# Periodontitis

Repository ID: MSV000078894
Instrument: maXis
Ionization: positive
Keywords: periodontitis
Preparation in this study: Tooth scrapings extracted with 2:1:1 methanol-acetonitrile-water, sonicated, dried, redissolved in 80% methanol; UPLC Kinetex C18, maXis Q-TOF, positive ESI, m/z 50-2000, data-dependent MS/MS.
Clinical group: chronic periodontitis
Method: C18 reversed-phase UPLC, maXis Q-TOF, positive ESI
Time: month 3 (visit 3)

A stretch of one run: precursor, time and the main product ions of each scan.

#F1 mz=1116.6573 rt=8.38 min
1115.0676 5
1116.6561 100

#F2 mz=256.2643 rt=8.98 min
102.0930 5
158.9238 8
198.9298 5
214.9274 8
216.9395 13
218.9434 4
230.9316 10
232.9277 10
234.9529 4
239.9363 5
240.9426 6
250.9373 6
252.9579 5
256.2652 100

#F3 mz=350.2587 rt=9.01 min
103.0221 1
112.0288 15
112.9870 1
121.0339 1
131.0025 6
132.0125 1
149.0139 2
167.0266 2
214.9509 1
223.0498 9
224.0591 1
226.0594 1
227.0539 1
231.1448 13
232.1504 2
239.2396 1
240.1496 1
290.2516 1
295.1972 5
296.1943 1
299.1871 1
313.2072 8
314.2093 2
315.2100 1
317.1960 1
318.2052 1
330.1351 1
331.2172 5
332.2188 1
333.2205 1
335.2071 1
350.2607 100

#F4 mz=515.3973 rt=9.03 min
109.1029 2
112.0291 26
131.0018 3
149.0121 5
167.0182 2
223.0496 10
231.1435 14
295.1957 4
313.2044 4
331.2144 11
338.2891 2
350.2599 100
350.3308 2
350.7614 45
351.2606 11
351.7643 3
352.2579 3
352.7533 3
387.2470 7
388.2361 2
405.2457 2
515.3960 15

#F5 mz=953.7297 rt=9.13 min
229.0862 4
293.1792 9
295.1971 15
296.1985 6
299.1970 4
311.1907 31
312.1995 7
313.2060 22
314.2073 11
315.2130 4
329.2032 7
331.2146 42
332.2114 8
333.2568 4
349.2306 4
353.2715 7
369.2329 17
369.7473 4
370.2301 8
385.2217 5
387.2386 11
425.0267 4
488.3803 4
534.3664 4
619.5311 5
622.3810 4
623.4553 100
624.4604 52
625.4716 11
626.4604 6
627.4589 8
641.4801 4
699.5048 14
700.4770 4
701.5155 4
953.7332 31

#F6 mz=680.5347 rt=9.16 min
231.1441 14
350.2605 61
350.7615 39
351.2617 9
353.2693 100
354.2711 24
387.2432 5
515.3990 49
515.9000 42
516.4005 15
516.9014 4
517.3948 2

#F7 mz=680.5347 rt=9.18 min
231.1452 12
350.2614 55
350.7623 31
351.2636 7
351.7615 2
353.2700 100
354.2712 18
387.2440 3
515.4003 40
515.9010 31
516.4012 9
516.9005 2

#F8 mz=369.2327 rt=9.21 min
112.0288 7
112.9959 2
121.0310 3
131.0026 7
149.0128 3
223.0500 8
231.1447 2
295.1963 7
296.1988 7
299.1958 2
313.2032 13
314.2129 3
331.2177 12
332.2238 3
336.2613 2
350.2164 2
350.2601 100
350.7607 56
351.2626 11
351.7629 3
352.2540 3
359.2620 4

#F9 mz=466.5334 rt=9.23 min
104.1167 3
131.0062 3
135.0060 3
136.9341 2
138.0313 3
149.0178 3
156.9776 3
164.0279 3
213.0019 5
222.0198 3
231.0130 2
240.1084 3
242.2870 7
268.0275 3
290.8937 3
295.1937 5
310.7024 4
313.2073 4
329.8491 4
331.2162 7
342.8544 3
359.1762 3
370.2581 3
371.2743 2
378.2415 3
395.2061 3
403.4643 2
421.2488 4
463.4059 3
466.5365 100

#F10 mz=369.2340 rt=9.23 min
112.0288 13
125.1305 2
131.0011 7
149.0117 5
223.0479 8
231.1404 3
231.1736 2
240.1485 3
281.1813 3
295.1919 5
296.2003 3
313.2043 9
314.2130 4
316.7518 2
317.2009 7
325.7610 3
327.2609 2
331.2145 9
338.1865 2
349.2238 3
350.2582 100
350.7599 29
351.2619 11
351.7606 6
359.2609 5

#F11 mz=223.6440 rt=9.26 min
95.0837 9
98.9776 6
103.0278 8
109.1002 6
112.9937 6
125.1276 6
131.0025 100
132.0063 6
138.9636 8
149.0141 23
150.0169 7
150.1019 8
159.1066 9
167.0215 12
184.9806 5
185.1177 16
194.1257 35
194.2086 8
203.1316 60
212.1372 63
219.0899 8

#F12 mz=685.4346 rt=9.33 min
264.2695 5
353.2674 100
354.2704 24
685.4343 21
